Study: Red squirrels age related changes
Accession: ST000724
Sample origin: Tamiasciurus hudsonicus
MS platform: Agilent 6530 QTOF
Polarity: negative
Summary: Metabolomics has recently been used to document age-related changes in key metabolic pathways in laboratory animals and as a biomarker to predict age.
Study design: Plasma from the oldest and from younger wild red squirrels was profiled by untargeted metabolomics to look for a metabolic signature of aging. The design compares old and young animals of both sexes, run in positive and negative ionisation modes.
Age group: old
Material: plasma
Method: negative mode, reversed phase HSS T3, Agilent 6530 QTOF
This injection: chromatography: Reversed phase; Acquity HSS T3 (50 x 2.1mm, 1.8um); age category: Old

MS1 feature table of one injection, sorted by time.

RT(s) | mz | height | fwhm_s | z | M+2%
1378 | 128.949 | 3.4e3 | 14 | - | -
1378 | 715.446 | 3.4e3 | 5 | 1 | -
1378 | 379.176 | 3.3e3 | 4 | - | -
1378 | 305.179 | 3.2e3 | 4 | - | -
1378 | 684.420 | 3.1e3 | 3 | - | -
1378 | 471.347 | 2.9e3 | 5 | - | -
1378 | 409.184 | 2.9e3 | 5 | - | -
1378 | 117.929 | 2.8e3 | 4 | - | -
1378 | 969.665 | 2.7e3 | 4 | 1 | 52
1378 | 589.448 | 2.7e3 | 3 | - | -
1378 | 353.147 | 2.6e3 | 3 | - | -
1378 | 342.208 | 2.6e3 | 2 | - | -
1378 | 447.348 | 2.5e3 | 4 | - | -
1378 | 857.520 | 2.4e3 | 14 | 1 | -
1378 | 959.693 | 2.2e3 | 4 | - | -
1378 | 685.419 | 2.2e3 | 4 | - | -
1378 | 804.608 | 2.2e3 | 3 | - | -
1378 | 941.684 | 2.0e3 | 4 | - | -
1378 | 504.169 | 2.0e3 | 2 | - | -
1378 | 591.459 | 1.9e3 | 4 | - | -
1378 | 676.462 | 1.9e3 | 5 | - | -
1378 | 411.346 | 1.8e3 | 2 | - | -
1378 | 940.684 | 1.8e3 | 3 | - | -
1378 | 217.031 | 1.8e3 | 3 | - | -
1378 | 899.680 | 1.8e3 | 2 | - | -
1378 | 686.416 | 1.7e3 | 4 | - | -
1378 | 682.429 | 1.6e3 | 7 | - | -
1378 | 155.865 | 1.5e3 | 3 | - | -
1378 | 134.893 | 6.7e3 | 42 | - | -
1378 | 407.193 | 6.4e3 | 5 | - | -
1378 | 367.245 | 3.8e3 | 6 | - | -
1378 | 446.171 | 3.7e3 | 3 | 1 | 54
1378 | 752.407 | 3.4e3 | 4 | 1 | -
1378 | 663.548 | 3.3e3 | 3 | - | -
1378 | 680.429 | 3.3e3 | 4 | - | -
1378 | 416.145 | 2.8e3 | 4 | - | -
1378 | 118.925 | 2.6e3 | 4 | - | -
1378 | 153.868 | 2.5e3 | 4 | - | -
1378 | 994.712 | 2.5e3 | 4 | 1 | -
1378 | 98.939 | 2.4e3 | 14 | - | -
1378 | 353.196 | 2.2e3 | 3 | - | -
1378 | 688.453 | 2.1e3 | 4 | 1 | -
1378 | 758.464 | 1.8e3 | 3 | - | -
1378 | 481.336 | 1.8e3 | 12 | - | -
1378 | 935.736 | 1.5e3 | 3 | - | -
1378 | 418.145 | 1.4e3 | 3 | - | -
1379 | 832.642 | 5.1e3 | 2 | 1 | -
1379 | 409.121 | 4.1e3 | 5 | - | -
1379 | 435.184 | 3.0e3 | 5 | - | -
1379 | 750.446 | 2.2e3 | 4 | 1 | -
1379 | 710.460 | 4.0e3 | 5 | - | -
1379 | 656.408 | 2.1e3 | 5 | - | -
1380 | 597.371 | 6.4e3 | 3 | 1 | -
1380 | 485.211 | 3.1e3 | 7 | - | -
1380 | 411.119 | 2.4e3 | 3 | - | -
1380 | 586.365 | 2.4e3 | 3 | - | -
1380 | 634.426 | 2.4e3 | 3 | - | -
1380 | 396.198 | 1.9e3 | 7 | - | -
1380 | 696.441 | 1.8e3 | 6 | 1 | -
1380 | 410.177 | 5.7e3 | 7 | - | -
1380 | 678.454 | 4.1e3 | 5 | 1 | -
1380 | 399.247 | 2.7e3 | 2 | - | -
1380 | 479.193 | 2.1e3 | 7 | - | -
1380 | 445.198 | 1.9e3 | 3 | - | -
1381 | 475.187 | 1.8e3 | 4 | - | -
1381 | 429.181 | 6.6e3 | 4 | 1 | 52
1381 | 419.155 | 4.6e3 | 2 | 1 | -
1382 | 393.290 | 4.2e3 | 7 | - | -
1382 | 622.413 | 3.2e3 | 3 | - | -
1382 | 102.948 | 1.6e3 | 6 | - | -
1383 | 442.203 | 7.4e3 | 4 | - | -
1383 | 615.537 | 4.7e3 | 3 | 1 | 18
1383 | 388.149 | 3.7e3 | 3 | - | -
1383 | 398.181 | 3.5e3 | 4 | - | -
1383 | 666.452 | 3.3e3 | 3 | - | -
1383 | 405.223 | 2.7e3 | 3 | - | -
1383 | 432.177 | 2.0e3 | 3 | - | -
1383 | 397.123 | 1.8e3 | 3 | - | -
1383 | 415.322 | 1.7e3 | 3 | - | -
1383 | 337.234 | 8.1e3 | 4 | 1 | -
1383 | 369.176 | 4.9e3 | 3 | - | -
1383 | 315.254 | 3.2e3 | 3 | - | -
1383 | 370.177 | 2.1e3 | 3 | - | -
1383 | 473.210 | 1.6e3 | 2 | - | -
1384 | 704.469 | 3.0e3 | 2 | - | -
1384 | 705.480 | 2.2e3 | 3 | - | -
1384 | 426.164 | 3.7e3 | 4 | - | -
1384 | 653.553 | 3.4e3 | 4 | 1 | -
1384 | 408.190 | 2.8e3 | 3 | - | -
1384 | 742.486 | 2.8e3 | 2 | 1 | -
1384 | 365.224 | 2.8e3 | 3 | 1 | -
1384 | 428.176 | 2.1e3 | 2 | - | -
1384 | 717.464 | 1.8e3 | 3 | 1 | -
1385 | 480.220 | 7.8e3 | 4 | 1 | 17
1385 | 455.197 | 6.1e3 | 4 | 1 | 49
1385 | 445.174 | 4.7e3 | 3 | - | -
1385 | 343.241 | 4.4e3 | 4 | 1 | 32
1385 | 436.191 | 3.5e3 | 4 | - | -
1385 | 470.192 | 2.0e3 | 4 | - | -
1385 | 494.200 | 2.0e3 | 4 | - | -
